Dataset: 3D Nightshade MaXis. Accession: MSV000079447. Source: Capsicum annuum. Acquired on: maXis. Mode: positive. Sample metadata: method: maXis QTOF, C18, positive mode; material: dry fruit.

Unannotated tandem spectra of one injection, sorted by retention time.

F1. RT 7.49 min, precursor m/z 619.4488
(540.004 100.0) / (477.989 44.8) / (558.012 37.3) / (455.987 33.5) / (393.971 26.0) / (475.994 20.2) / (331.953 17.4) / (351.961 16.3) / (413.976 14.1) / (415.972 11.3)
(274.932 10.9) / (206.968 10.1) / (457.984 9.6) / (559.012 8.2) / (395.963 7.4) / (289.944 7.3) / (292.930 6.9) / (541.004 6.8)

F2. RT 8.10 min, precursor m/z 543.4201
(543.421 100.0) / (482.378 14.4) / (183.063 13.5) / (185.080 11.4) / (370.259 11.1) / (167.070 7.4) / (371.258 7.0) / (483.386 5.5)

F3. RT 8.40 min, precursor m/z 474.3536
(474.354 100.0) / (362.230 21.7) / (363.232 5.4) / (471.367 4.0) / (471.330 2.6)

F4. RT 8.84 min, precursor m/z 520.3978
(250.144 100.0) / (520.398 52.1) / (278.138 22.4) / (296.149 19.5) / (191.106 17.7) / (408.273 15.6) / (232.132 14.9) / (251.146 14.4) / (149.095 7.5) / (190.120 7.3)
(209.117 6.9) / (192.112 5.0) / (279.143 4.7) / (409.278 4.0) / (219.105 3.4) / (208.132 3.0) / (297.151 3.0) / (362.265 2.9) / (181.120 2.8) / (233.133 2.6)
(208.058 2.5) / (145.103 2.5) / (236.123 2.5) / (163.114 2.2) / (260.125 2.2) / (252.150 2.2) / (237.112 2.1) / (150.100 2.0)

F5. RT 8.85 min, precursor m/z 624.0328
(622.029 100.0) / (540.004 10.8) / (558.015 4.6) / (477.990 3.8) / (393.969 3.8) / (455.987 3.7) / (475.991 3.3) / (624.032 2.9) / (541.006 2.1)

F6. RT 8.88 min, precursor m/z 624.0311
(622.028 100.0) / (540.004 13.6) / (477.988 5.8) / (558.016 4.9) / (413.976 4.3) / (331.952 4.0) / (455.985 3.6) / (393.969 3.6) / (415.972 2.6)

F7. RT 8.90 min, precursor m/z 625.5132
(622.027 100.0) / (623.030 55.2) / (540.004 22.0) / (477.989 8.6) / (455.981 8.1) / (541.007 7.2) / (622.470 5.9) / (475.996 5.9) / (558.017 5.9) / (274.926 5.0)
(331.950 4.8) / (559.014 4.5) / (415.975 4.4) / (456.986 4.3) / (264.123 4.1) / (291.942 3.6) / (287.944 3.3) / (393.966 3.3) / (457.984 3.2) / (333.947 3.1)

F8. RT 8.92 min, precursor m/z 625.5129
(622.028 100.0) / (623.029 70.6) / (540.005 20.8) / (393.970 9.7) / (541.008 8.0) / (477.990 7.6) / (558.017 6.0) / (455.980 5.4) / (475.992 5.2) / (478.986 5.1)
(290.929 4.9) / (309.959 4.7) / (413.975 4.6) / (331.951 4.2) / (264.118 3.8) / (456.992 3.7)

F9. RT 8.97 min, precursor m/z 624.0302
(622.029 100.0) / (540.005 13.0) / (477.987 6.4) / (558.018 4.6) / (393.969 3.4) / (455.985 3.2) / (475.995 3.1) / (413.977 2.2) / (624.034 2.2) / (351.959 2.2)

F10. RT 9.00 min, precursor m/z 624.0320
(622.029 100.0) / (540.005 10.8) / (477.988 5.1) / (558.015 5.0) / (393.967 2.9) / (415.971 2.4) / (475.991 2.2) / (624.032 2.0)

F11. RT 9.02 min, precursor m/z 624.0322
(622.029 100.0) / (540.005 10.4) / (393.970 4.3) / (558.016 4.0) / (477.989 3.6) / (475.994 3.4) / (415.970 2.3) / (455.987 2.3) / (624.036 2.1)
